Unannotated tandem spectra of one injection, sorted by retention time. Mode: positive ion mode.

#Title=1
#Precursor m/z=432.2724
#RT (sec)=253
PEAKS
235.1317   1000
295.1550   601
296.1548   268
236.1323   262
142.0777   185
227.1287   179
397.2300   146
129.0684   131
245.1364   125
221.1146   119
226.0791   116
97.1003   113
429.2499   110
416.2334   101
233.0836   92
305.2718   89
337.1374   86
277.1450   83
END

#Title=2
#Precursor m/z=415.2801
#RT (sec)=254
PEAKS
227.1282   1000
171.1014   819
189.1115   438
397.2224   321
125.0959   205
398.2242   156
228.1303   135
97.1027   100
261.1101   81
172.1029   79
399.2318   71
117.0688   66
149.0953   64
176.1122   56
175.1100   54
143.1050   52
153.0916   50
135.0822   45
END

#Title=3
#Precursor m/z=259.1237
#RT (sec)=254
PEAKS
209.1272   1000
95.0513   969
105.0343   938
129.0600   844
236.1053   812
257.1620   812
245.1075   781
85.9632   750
138.9861   750
207.1368   750
213.1227   750
199.0611   719
217.0879   719
225.0735   719
107.0823   656
112.9895   656
137.0473   656
139.1080   656
END

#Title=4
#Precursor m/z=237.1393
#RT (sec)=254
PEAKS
163.0749   1000
105.0333   625
164.0761   158
135.0806   108
135.0159   106
115.0748   99
97.0638   93
109.0614   88
125.0951   86
227.0565   70
109.1009   59
109.0012   56
141.9980   56
178.1021   56
201.1311   56
142.1615   54
107.0867   52
129.0622   52
END

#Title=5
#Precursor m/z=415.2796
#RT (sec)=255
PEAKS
227.1286   1000
171.1025   478
261.1098   430
397.2238   414
125.0965   406
228.1326   362
189.1128   269
191.1023   197
225.1481   153
379.2108   149
379.2384   149
296.2551   141
183.1417   120
377.2711   120
190.1126   117
121.0257   112
234.0961   112
243.1751   108
END

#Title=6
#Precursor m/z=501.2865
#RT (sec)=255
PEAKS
261.1087   1000
262.1113   141
498.2149   78
337.1090   72
183.0987   70
227.1315   66
265.1392   64
484.8457   62
499.2666   62
481.2427   60
107.0833   58
217.1033   54
263.1180   54
440.1904   52
484.2919   52
290.3438   50
453.1962   50
227.0466   48
END

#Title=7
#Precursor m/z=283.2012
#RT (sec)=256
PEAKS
107.0493   1000
189.1268   277
147.0802   91
108.0526   79
133.0642   78
190.1325   49
END

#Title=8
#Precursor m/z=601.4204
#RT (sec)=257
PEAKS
283.1695   1000
107.0498   473
365.1358   333
284.1725   206
261.1106   145
189.1259   128
366.1383   67
190.1314   60
133.0656   60
108.0504   54
147.0801   46
END

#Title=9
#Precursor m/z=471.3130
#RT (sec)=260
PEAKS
363.2060   1000
227.1269   954
261.1101   704
209.1170   639
327.1824   500
237.1006   435
183.0623   370
435.2787   324
345.2000   315
401.2484   287
126.1021   278
413.2939   278
183.0312   250
434.3235   250
137.1333   241
196.1374   241
109.1008   222
111.1204   222
END

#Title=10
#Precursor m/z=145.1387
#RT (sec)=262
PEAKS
103.0751   1000
117.0900   578
109.1023   465
104.0771   397
115.0706   319
127.1100   319
110.1080   259
104.0071   216
142.9615   207
97.1006   198
106.0734   198
143.0827   198
128.1175   181
117.0365   172
124.0055   172
101.9470   164
120.9688   164
118.0949   147
END

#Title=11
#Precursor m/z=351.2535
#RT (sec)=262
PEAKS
349.1986   1000
149.0953   759
349.1656   741
227.2292   537
187.0641   500
151.0952   482
173.1163   482
197.0882   445
145.1163   426
159.1176   426
176.1174   426
311.2237   426
183.1040   407
207.1421   407
212.7889   407
225.0495   407
225.1271   407
244.0781   407
END

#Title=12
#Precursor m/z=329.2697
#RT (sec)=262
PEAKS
149.0595   1000
293.2108   903
157.1216   339
311.2224   339
275.2004   303
155.1057   255
294.2096   251
139.1104   236
261.1093   221
105.0318   218
295.2116   209
177.1232   188
211.1336   164
277.2155   161
121.0979   118
195.1385   115
183.0747   112
193.1218   109
END

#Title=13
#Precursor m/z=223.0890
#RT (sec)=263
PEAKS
207.0315   1000
137.0066   361
210.0146   332
191.0016   307
209.0191   238
175.9762   218
208.0361   198
207.1378   193
214.9864   178
171.0694   144
107.0853   139
143.1057   139
202.1051   129
163.9696   124
135.9462   119
193.0074   119
207.1066   119
135.0505   114
END

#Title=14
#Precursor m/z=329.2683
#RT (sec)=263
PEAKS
149.0592   1000
293.2079   255
105.0341   209
294.2085   199
155.1072   167
119.0835   160
223.1327   154
157.1204   147
211.1351   147
277.2180   134
139.1105   131
122.1064   118
193.1223   111
295.2252   111
275.2023   101
291.1939   98
140.1653   91
173.1107   91
END

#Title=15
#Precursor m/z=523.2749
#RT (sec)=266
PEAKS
521.3445   1000
507.4958   494
333.2062   470
521.2690   434
239.1271   422
487.3354   373
366.6566   361
448.2025   349
521.2339   337
283.1754   325
265.1885   313
402.6996   313
426.1620   313
129.0644   301
144.0595   301
227.0555   301
356.1662   301
361.1908   301
END

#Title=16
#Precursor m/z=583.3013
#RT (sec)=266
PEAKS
583.3068   1000
131.0855   710
581.3649   566
125.0967   500
337.1097   421
267.1604   408
239.0984   368
243.1595   368
143.0899   355
381.2437   355
232.1319   329
391.2195   329
549.3244   329
167.0668   316
345.1597   316
128.0612   303
147.1135   303
177.1242   303
END

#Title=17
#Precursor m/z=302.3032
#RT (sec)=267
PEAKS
266.2468   1000
236.2347   380
267.2489   215
284.2575   181
250.2202   132
249.2271   114
268.2561   114
264.2289   107
249.0986   101
95.0493   95
218.0710   86
156.0675   83
219.2018   83
240.1119   83
119.0892   80
143.0661   80
123.0839   77
125.1350   77
END

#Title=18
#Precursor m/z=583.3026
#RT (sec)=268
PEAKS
580.3584   1000
143.0860   844
268.1593   625
133.0894   594
267.1520   437
523.9877   437
209.1575   406
422.2753   406
95.0473   391
481.1833   391
524.2209   391
135.1105   375
158.0959   375
206.0560   375
365.1302   375
383.1949   375
581.3639   375
135.0550   360
END

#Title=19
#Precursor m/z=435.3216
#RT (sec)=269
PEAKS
433.2567   1000
433.2148   575
373.1986   270
229.1447   207
233.0749   178
266.1705   167
139.0470   161
121.1022   155
181.0569   155
244.0563   155
179.9856   149
189.0463   149
171.1031   144
287.2620   144
294.1335   144
305.1468   144
189.1325   138
234.0047   138
END

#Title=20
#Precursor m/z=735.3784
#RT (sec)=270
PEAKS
735.3839   1000
193.1222   909
627.3925   795
227.1261   750
692.2809   682
245.1416   659
333.2003   659
353.2047   659
434.2448   659
490.7606   659
315.8463   636
228.0632   614
271.1627   614
463.2874   614
564.3001   614
577.3065   614
680.3965   614
209.1213   591
END

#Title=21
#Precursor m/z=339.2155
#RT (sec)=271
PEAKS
337.1035   1000
337.1975   91
271.1207   49
215.0659   46
121.0409   44
203.1721   44
109.1029   42
111.0953   40
117.9416   40
159.1251   40
END

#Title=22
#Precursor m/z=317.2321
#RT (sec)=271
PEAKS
149.0591   1000
105.0334   268
150.0621   227
129.0539   117
153.1293   91
101.0578   88
239.0871   79
161.0623   76
233.1842   76
235.1650   76
106.0376   73
109.0982   73
151.0683   73
287.0766   73
123.1126   69
165.1266   69
278.0892   69
131.0029   66
END

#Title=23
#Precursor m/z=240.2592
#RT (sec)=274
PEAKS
163.0749   1000
105.0323   707
121.1005   156
165.0816   90
168.0609   71
186.0918   68
204.0517   68
217.1105   68
238.0921   68
152.0390   66
183.1805   63
117.1011   59
167.1060   56
226.0798   56
141.0683   54
167.1394   54
183.9876   54
221.1857   54
END

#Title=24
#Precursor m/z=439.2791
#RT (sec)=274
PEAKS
436.2732   1000
437.2093   1000
419.2860   889
437.2747   755
229.1455   711
181.1318   644
407.2797   622
291.0997   600
151.1148   578
181.0462   578
185.1275   533
229.9951   533
286.1174   533
311.0800   533
349.2346   533
367.1670   533
109.0469   511
151.0366   511
END

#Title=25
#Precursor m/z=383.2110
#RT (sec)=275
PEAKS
323.1469   1000
121.1006   754
381.1834   565
324.1510   507
265.1432   435
242.1034   406
254.1038   406
229.1455   391
310.1829   391
91.0574   377
321.1513   377
184.1521   348
239.0595   348
301.0898   348
359.6621   348
105.0744   333
123.0420   333
123.1022   333
END

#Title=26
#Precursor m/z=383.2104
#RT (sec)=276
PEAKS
323.1460   1000
121.1026   618
381.2194   318
324.1516   300
264.1405   273
227.1394   264
338.2583   264
285.1496   255
197.1161   245
294.0824   236
314.1455   236
366.2227   236
200.1369   227
295.0892   227
346.2153   227
120.0826   218
178.0861   218
179.0000   218
END

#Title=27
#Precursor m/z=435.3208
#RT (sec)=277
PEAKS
433.2567   1000
245.1361   589
399.2317   568
351.1868   442
125.0958   400
433.2054   379
229.1395   326
157.1026   305
377.2246   295
199.1284   284
226.1221   284
227.1274   263
247.1443   263
251.1678   263
91.0506   253
231.1363   253
350.7026   253
177.1261   242
END

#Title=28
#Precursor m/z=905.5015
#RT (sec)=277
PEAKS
455.1876   1000
901.4188   889
155.0706   822
777.3600   822
602.2355   800
472.0851   711
902.4390   689
689.3018   667
473.1999   644
664.3728   622
818.3557   622
555.4601   600
697.7770   600
903.9282   600
145.0995   578
641.3796   578
817.3359   578
175.1082   555
END

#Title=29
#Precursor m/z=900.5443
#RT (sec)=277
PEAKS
865.4061   1000
155.0709   959
111.0400   808
433.1975   575
131.0895   562
323.1569   507
649.3009   493
561.3270   438
561.2521   425
111.0806   411
539.2768   397
655.0577   397
93.0325   370
210.1059   370
310.1688   370
434.2255   370
578.3580   370
115.0553   356
END

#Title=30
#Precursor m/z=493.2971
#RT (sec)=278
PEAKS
107.0822   1000
337.1019   1000
204.1028   898
261.1129   898
238.1341   744
257.1013   744
149.0637   718
171.1104   718
231.1423   667
276.1464   667
98.0698   641
109.1020   641
151.0390   641
175.1168   641
379.1578   641
133.0981   616
183.1013   616
215.1856   616
END

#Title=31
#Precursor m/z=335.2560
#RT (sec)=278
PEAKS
150.0625   1000
149.0591   855
333.2068   645
185.1031   355
319.1958   266
109.0261   226
189.1175   226
212.0993   226
256.2700   226
106.0418   218
117.0043   210
119.0607   210
161.0220   210
299.2070   210
308.1656   210
259.1395   202
278.1225   202
135.0644   194
END

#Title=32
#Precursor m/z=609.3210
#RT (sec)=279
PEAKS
123.0812   1000
337.1059   899
245.0732   812
247.1663   652
180.0856   493
575.2654   478
607.2651   478
143.0858   464
607.3209   449
571.3030   435
130.0776   406
107.0871   391
219.1088   391
237.1494   391
365.1371   391
448.0511   391
467.1732   391
577.3593   391
END

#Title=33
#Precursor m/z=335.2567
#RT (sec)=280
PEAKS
149.0604   1000
150.0620   760
266.0344   431
239.9659   418
333.2015   380
153.1257   355
225.1093   355
134.8819   342
105.0296   329
273.1216   329
243.1968   317
261.1406   317
95.0901   304
156.8336   304
161.1053   304
277.1386   304
166.0897   291
189.1147   291
END

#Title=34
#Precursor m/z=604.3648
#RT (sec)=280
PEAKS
365.1346   1000
261.1077   311
366.1400   197
527.2485   121
129.0713   111
337.1012   107
245.1364   104
528.2565   84
245.0763   81
602.3835   81
144.0968   72
185.1383   70
602.3289   67
325.0972   65
439.2813   65
495.8172   63
227.1427   60
510.3555   60
END

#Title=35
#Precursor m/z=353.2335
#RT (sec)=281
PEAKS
351.2123   1000
334.2422   623
169.1219   386
337.2361   254
351.1694   237
252.0825   228
105.0356   219
261.2255   219
270.9964   219
152.1161   210
189.1147   210
222.1111   193
259.1511   193
262.1923   193
321.2003   193
170.0956   184
266.1802   184
337.2047   184
END

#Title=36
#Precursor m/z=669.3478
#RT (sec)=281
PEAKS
169.1003   1000
353.1899   1000
141.0702   951
667.3128   806
107.0504   645
185.1293   613
227.1406   532
666.3885   532
667.3933   532
188.1152   500
201.1183   484
270.1526   451
328.2199   451
556.6276   451
183.0959   435
234.1447   435
241.1267   435
496.8004   435
END

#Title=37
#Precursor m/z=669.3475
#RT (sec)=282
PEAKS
141.0709   1000
418.1304   833
143.0840   716
354.2001   667
154.0807   600
667.3588   550
481.1703   500
194.1190   483
351.1756   483
354.9677   483
529.8024   483
489.2553   467
609.2441   467
158.1002   450
365.1339   450
559.8314   450
572.9673   450
347.1871   433
END

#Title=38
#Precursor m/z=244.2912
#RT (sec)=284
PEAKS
201.0663   1000
135.0298   705
235.1164   636
205.0841   568
222.0827   568
119.0564   545
172.0696   545
117.0129   523
213.0821   523
226.0500   523
226.2572   523
91.0507   500
127.1090   500
137.1288   500
155.0733   500
147.1136   477
148.9619   477
183.1175   477
END

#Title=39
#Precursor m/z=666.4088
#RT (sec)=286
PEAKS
649.3071   1000
155.0707   974
650.3107   317
111.0437   267
173.0812   253
217.1069   134
651.3103   132
156.0737   77
344.1316   62
END

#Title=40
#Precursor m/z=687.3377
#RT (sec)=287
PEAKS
344.1308   1000
171.0980   766
653.9236   659
175.1109   596
457.5579   596
155.0681   575
239.1148   575
347.6856   575
361.0133   575
125.0572   553
179.0373   553
319.6921   553
617.2791   553
651.3990   553
107.0915   532
159.1127   532
193.0864   532
194.1460   532
END

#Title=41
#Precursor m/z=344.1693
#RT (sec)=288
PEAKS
163.0748   1000
155.0709   291
273.0672   258
105.0334   255
251.0799   246
164.0782   188
309.2058   172
255.0545   136
291.0747   130
317.0881   108
327.2164   92
181.0590   90
207.0515   86
106.0402   84
252.0874   80
127.0754   76
145.0145   66
256.0633   62
END

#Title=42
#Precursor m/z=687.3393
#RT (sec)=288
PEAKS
145.0134   1000
145.9751   968
544.3033   935
345.2912   903
295.2054   871
358.2007   871
580.6464   871
322.1535   839
331.1951   839
344.1364   839
685.3170   839
125.0662   806
272.1926   806
311.1187   806
375.1637   806
411.2354   806
599.7111   806
646.8704   806
END

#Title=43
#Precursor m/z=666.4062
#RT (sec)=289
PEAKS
649.3059   1000
155.0692   662
650.3078   514
217.1059   184
111.0446   173
173.0801   158
127.0727   129
468.2354   122
467.2209   109
131.0827   107
663.3976   99
287.1624   94
125.0604   92
141.0764   92
651.3115   92
147.0789   83
337.1064   81
227.1275   77
END

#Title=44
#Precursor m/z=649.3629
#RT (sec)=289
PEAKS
337.1060   1000
335.2182   701
155.0679   407
338.1040   262
112.0468   232
147.0799   187
337.2356   187
315.1262   158
468.2325   154
435.2403   149
105.0337   129
338.2339   129
261.1107   124
217.1106   120
154.1757   116
261.1632   116
365.1371   116
242.0912   112
END

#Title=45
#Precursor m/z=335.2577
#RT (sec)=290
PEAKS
149.0582   1000
150.0627   793
333.2025   697
333.1620   366
316.2856   317
123.0429   241
151.0463   214
105.0345   179
151.0683   179
229.1245   179
332.6911   179
251.2309   172
283.1220   172
316.2494   172
163.0919   166
222.0056   166
175.1083   159
225.8168   159
END

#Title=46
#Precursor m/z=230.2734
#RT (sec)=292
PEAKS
149.0578   1000
105.0331   926
127.0730   778
175.1125   667
212.2350   568
186.9525   432
170.1344   346
158.9295   309
217.1119   309
121.1066   296
110.1083   284
123.0806   284
141.8936   284
150.0730   284
155.0695   284
184.1277   284
155.1002   272
172.2077   272
END

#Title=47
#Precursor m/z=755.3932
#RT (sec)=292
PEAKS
117.0687   1000
615.2795   1000
695.2890   1000
232.1318   939
337.1005   939
464.9579   939
160.0972   909
411.2169   909
753.4014   909
115.0488   879
197.0295   879
219.1175   879
395.1838   879
434.2512   818
154.0743   788
169.1033   788
256.0598   788
297.1761   788
END

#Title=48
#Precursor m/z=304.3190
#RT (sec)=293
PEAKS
268.2619   1000
286.2736   670
287.2804   480
269.2580   299
225.2197   283
267.1989   283
126.1045   252
149.1318   252
214.0992   244
261.1471   236
238.1444   228
163.0731   213
92.0609   205
207.1066   205
222.2309   205
109.1009   197
145.1068   197
189.1285   197
END

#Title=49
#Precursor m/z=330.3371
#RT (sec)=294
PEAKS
149.0601   1000
294.2761   302
105.0335   274
295.2814   213
150.0642   208
265.2115   104
98.9819   91
166.1795   81
136.0437   74
177.0583   71
223.0815   69
251.2042   69
148.8725   66
155.1054   66
181.1053   66
312.2930   66
311.2101   63
100.9898   61
END

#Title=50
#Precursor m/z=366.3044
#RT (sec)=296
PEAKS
348.2527   1000
349.2543   252
212.1315   105
193.1198   71
224.1308   71
243.0954   65
210.1158   59
347.1820   57
273.1646   55
350.2536   55
243.1815   53
102.0536   48
112.0782   48
137.1349   46
141.1181   46
189.1723   46
217.1533   46
276.2393   46
END

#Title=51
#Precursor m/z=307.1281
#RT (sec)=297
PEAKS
291.2015   1000
305.1703   825
151.1140   725
157.0479   700
305.2003   700
161.1003   650
287.2017   650
165.0894   625
238.1230   625
118.9220   600
163.1104   600
189.1641   600
217.1532   600
243.1752   600
255.1002   600
266.1643   600
305.1263   600
105.0317   575
END

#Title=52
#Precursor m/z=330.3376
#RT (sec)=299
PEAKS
149.0597   1000
294.2796   621
105.0347   316
150.0636   173
295.2805   164
293.2146   152
264.2651   150
312.2908   143
313.2924   120
217.1237   83
212.1050   69
277.2197   67
295.1883   67
315.2990   65
123.0707   62
191.1435   62
245.1137   62
235.1011   60
END

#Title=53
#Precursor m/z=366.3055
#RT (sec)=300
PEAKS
348.2532   1000
349.2588   175
152.1056   124
280.1954   89
210.1122   81
192.1095   78
114.0529   76
164.0358   76
135.0828   71
159.0925   68
224.1322   66
234.1294   63
280.3085   63
99.0469   61
150.1362   61
292.1956   61
325.1113   61
350.2074   61
END

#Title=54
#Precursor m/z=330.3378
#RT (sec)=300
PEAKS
149.0600   1000
105.0342   360
294.2747   202
293.2121   198
150.0609   157
125.0971   154
294.2051   139
312.2927   124
243.2090   120
191.1022   112
259.1982   109
209.1213   101
253.2127   101
313.1911   101
80.9719   94
107.0732   94
249.2524   94
149.1365   90
END

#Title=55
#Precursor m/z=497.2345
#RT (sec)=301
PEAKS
261.1104   1000
262.1126   298
337.1079   233
175.1030   175
417.2852   175
444.3171   162
253.1316   145
463.3145   145
188.1234   140
135.0851   136
177.1268   132
291.2116   132
362.2080   132
427.3284   132
464.3495   132
255.0682   127
289.1476   127
193.1250   123
END

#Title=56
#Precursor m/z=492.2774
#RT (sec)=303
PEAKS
149.0582   1000
105.0337   693
341.1009   483
193.0874   464
117.0917   423
194.0908   213
211.0971   213
265.1038   182
150.0626   163
342.0992   127
399.1494   110
262.1055   99
490.3229   94
489.3069   91
475.2399   88
192.9428   83
305.2268   72
430.2519   72
END

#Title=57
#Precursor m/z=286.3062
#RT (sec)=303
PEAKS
268.2627   1000
269.2670   310
238.2511   170
250.2513   101
175.1436   87
109.1021   84
157.0215   81
243.2495   78
268.3051   78
123.1170   75
227.0735   75
137.0613   73
215.1127   73
248.2428   73
175.0741   70
271.1111   70
215.1827   67
253.2393   67
END

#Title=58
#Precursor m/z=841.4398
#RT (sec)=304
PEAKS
193.1022   1000
221.1313   909
298.1851   833
105.0718   697
118.0720   621
143.0869   591
235.1133   591
541.2461   576
309.1369   530
838.3862   530
237.1703   500
231.1213   470
279.1783   470
210.1118   454
168.0816   439
181.1002   409
536.6531   409
131.0858   394
END

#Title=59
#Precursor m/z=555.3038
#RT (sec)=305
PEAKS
119.0830   1000
131.0859   822
117.0691   750
495.2193   750
127.1112   714
524.3387   714
161.1305   679
227.1335   643
337.1058   625
475.2394   607
115.0532   571
552.2924   571
245.1405   554
173.1268   518
430.2560   518
539.3669   500
105.0672   482
321.2105   482
END

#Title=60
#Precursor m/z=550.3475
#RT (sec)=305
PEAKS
473.2383   1000
233.1531   490
173.1325   390
337.1042   248
131.0852   245
117.0693   174
547.3591   162
145.1024   148
338.1016   134
474.2384   134
132.0886   122
466.1724   100
413.2165   97
163.0341   88
515.2859   88
446.7431   85
136.0807   83
269.1601   83
END

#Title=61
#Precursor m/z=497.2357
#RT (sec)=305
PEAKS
261.1090   1000
259.0932   358
262.1073   311
337.0985   311
97.0624   283
197.0101   283
395.2137   255
245.0701   236
302.1499   236
128.0185   226
149.1269   226
153.0912   226
192.1069   226
441.3132   226
233.0811   217
382.1683   217
428.3115   217
175.0768   208
END

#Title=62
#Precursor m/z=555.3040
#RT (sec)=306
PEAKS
495.2148   1000
338.1098   717
107.0895   533
117.0692   446
293.2171   435
321.1138   435
195.1003   424
395.2374   413
131.0838   391
435.1945   380
173.1339   369
234.1565   369
501.3210   337
537.3338   337
291.1948   326
523.3549   326
553.3127   315
302.1050   304
END

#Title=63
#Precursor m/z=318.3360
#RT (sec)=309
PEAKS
300.2895   1000
316.3194   337
282.2796   303
283.2815   172
149.0589   163
150.0637   159
301.2919   149
109.1000   82
302.2899   61
252.2664   59
183.0610   56
251.1963   56
106.0980   54
221.2182   54
105.0336   52
217.0915   52
315.0519   52
299.2090   50
END

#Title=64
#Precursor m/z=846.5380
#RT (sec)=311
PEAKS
415.2121   1000
437.1938   829
119.0854   535
432.2396   323
416.2142   291
135.0796   248
281.1384   149
842.3447   107
438.2000   92
136.0836   78
433.2428   76
843.3520   67
91.0550   58
120.0866   58
191.1105   55
435.2642   54
439.2063   52
417.2240   51
END

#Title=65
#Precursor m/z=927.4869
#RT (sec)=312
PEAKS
923.0124   1000
924.0106   746
305.1914   698
511.3372   651
567.2567   585
155.0851   444
590.2004   425
219.1141   387
365.2043   368
196.1193   359
523.2329   359
678.9916   359
169.1013   340
447.2076   340
552.4513   330
512.3478   321
628.2715   321
195.1169   312
END

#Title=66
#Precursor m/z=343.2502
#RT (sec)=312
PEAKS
163.0743   1000
105.0327   517
164.0799   300
325.2019   181
171.1014   161
106.0358   114
137.0962   103
121.1001   83
326.1957   83
227.1256   81
190.0592   78
122.1065   72
142.9092   72
208.1421   69
215.0019   69
297.2011   69
211.1245   67
341.2371   67
END

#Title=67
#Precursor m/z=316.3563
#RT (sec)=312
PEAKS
149.0583   1000
105.0333   288
106.0353   119
150.0611   111
261.2201   99
279.2346   74
191.1023   64
219.2119   64
151.0977   56
268.1368   54
251.2089   52
252.1678   50
280.3054   50
141.1250   48
189.1640   48
108.0215   46
113.0910   46
123.0773   46
END

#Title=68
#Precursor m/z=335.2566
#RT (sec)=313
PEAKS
150.0609   1000
333.2035   695
149.0574   639
277.2203   514
105.0331   472
280.2321   472
312.1050   389
119.0825   347
182.1288   347
294.2444   347
295.1474   347
325.6604   347
105.0031   334
131.0873   334
228.1234   334
147.1169   319
147.9589   319
211.1362   319
END

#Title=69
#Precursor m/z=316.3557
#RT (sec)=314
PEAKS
149.0601   1000
105.0342   589
150.0650   164
163.0722   146
280.2404   146
112.9283   100
155.1128   100
178.0756   100
280.1324   100
95.0843   96
164.1149   96
195.1087   89
225.0914   86
229.1065   86
91.0526   82
98.0640   82
101.0617   82
188.0554   82
END

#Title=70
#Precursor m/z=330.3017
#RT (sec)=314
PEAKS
149.0600   1000
277.2166   367
105.0312   253
150.0636   188
295.2275   133
231.2090   117
249.2173   96
153.1257   94
246.1109   81
271.0326   81
278.2187   76
211.0611   73
291.1643   70
209.0784   68
251.1491   68
291.1915   68
113.0931   65
116.0621   65
END

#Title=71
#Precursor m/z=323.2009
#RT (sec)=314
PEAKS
321.1094   1000
321.2027   423
176.0824   150
281.1232   117
305.1567   117
133.0632   113
151.0742   91
185.0934   87
144.0566   82
178.0804   80
193.0617   78
115.0551   72
259.1729   72
216.0909   70
107.0480   68
161.0603   68
217.1180   64
308.2905   64
END

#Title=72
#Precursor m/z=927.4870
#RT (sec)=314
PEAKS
627.2733   1000
91.0550   897
305.1965   882
507.2315   779
247.1462   735
923.0073   721
123.0443   676
365.2075   676
567.2578   676
117.0690   661
149.0978   661
687.2994   661
923.4313   661
181.1024   618
447.2142   603
131.0823   573
183.1145   573
169.0972   559
END

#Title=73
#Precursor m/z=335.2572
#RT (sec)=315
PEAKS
333.2015   1000
149.0610   711
105.0334   411
150.0629   367
147.0654   300
145.0877   289
265.0172   289
106.9600   256
107.0443   256
153.0298   256
161.1306   256
317.2192   256
205.0244   244
275.1398   244
301.2176   244
333.1665   244
144.9919   233
177.0450   233
END

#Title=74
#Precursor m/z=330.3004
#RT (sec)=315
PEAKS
149.0591   1000
105.0326   368
295.2275   233
277.2220   229
279.2337   209
296.2234   205
150.0644   190
279.1904   155
173.1328   147
179.1413   140
153.0962   112
107.0845   109
319.1308   109
191.1051   101
212.1660   101
195.1401   93
282.2842   93
109.0989   89
END

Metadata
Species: Homo sapiens
Instrument: maXis
Sample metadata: material: skin swab
Title: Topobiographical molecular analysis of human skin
